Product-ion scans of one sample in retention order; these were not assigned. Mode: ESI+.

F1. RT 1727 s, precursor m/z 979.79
large, > 25 %: 280.71; 325.01; 354.75; 358.31; 428.60; 502.72
small, ≤ 25 %: 297.87; 298.53; 340.85; 342.32; 344.26; 948.37; 962.52; 979.65

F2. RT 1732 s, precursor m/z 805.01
large, > 25 %: 413.04; 413.99
small, ≤ 25 %: 300.45; 617.75; 717.15

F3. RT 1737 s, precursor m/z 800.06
large, > 25 %: 587.74; 604.19; 605.07; 687.79; 701.69; 742.77; 761.94; 768.91
small, ≤ 25 %: 447.33; 544.20; 682.06; 766.69; 774.37; 781.83

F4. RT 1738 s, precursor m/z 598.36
large, > 25 %: 541.64
small, ≤ 25 %: 298.44; 299.17; 354.55; 355.38; 402.29; 410.42; 411.26; 418.35; 485.27; 486.05; 578.95; 579.94; 598.22

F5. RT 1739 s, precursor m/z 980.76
large, > 25 %: 280.91; 298.45; 355.73; 358.28; 359.22; 428.67; 429.69; 502.66; 503.66; 981.08
small, ≤ 25 %: 342.16; 343.80; 354.76; 415.71

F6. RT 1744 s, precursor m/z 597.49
large, > 25 %: 298.49; 354.41; 485.07; 541.16; 578.98
small, ≤ 25 %: 186.51; 242.64; 305.40; 355.03; 410.30; 417.53; 466.79; 484.18; 579.98

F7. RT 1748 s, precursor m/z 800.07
large, > 25 %: 281.11; 530.69; 608.66; 632.83; 640.70; 696.60; 756.26; 767.60; 800.16
small, ≤ 25 %: 355.86; 523.42; 653.03; 770.82

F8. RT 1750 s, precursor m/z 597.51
large, > 25 %: 298.49; 354.71; 541.19; 578.94
small, ≤ 25 %: 186.29; 242.39; 305.44; 353.70; 361.63; 410.36; 418.02; 440.43; 466.81; 485.07

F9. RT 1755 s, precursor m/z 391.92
large, > 25 %: 148.83; 166.65; 260.45; 278.64
small, ≤ 25 %: 112.37; 166.04; 259.66; 277.81; 279.67

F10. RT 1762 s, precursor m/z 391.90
large, > 25 %: 148.83; 166.62; 260.47; 278.61
small, ≤ 25 %: 112.57; 259.86

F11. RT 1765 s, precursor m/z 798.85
large, > 25 %: 602.65; 685.64; 722.86; 740.64; 789.48
small, ≤ 25 %: 623.94; 645.59; 781.24

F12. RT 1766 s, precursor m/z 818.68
large, > 25 %: 340.11; 342.70; 428.24; 492.70; 562.59; 616.89; 649.01; 658.03; 704.46; 738.12; 800.33; 805.54; 818.30
small, ≤ 25 %: 572.22

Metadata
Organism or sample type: Pseudomonas aeruginosa
Acquired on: LCQ Advantage
Sample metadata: treatment: untreated; strain: PA14
Data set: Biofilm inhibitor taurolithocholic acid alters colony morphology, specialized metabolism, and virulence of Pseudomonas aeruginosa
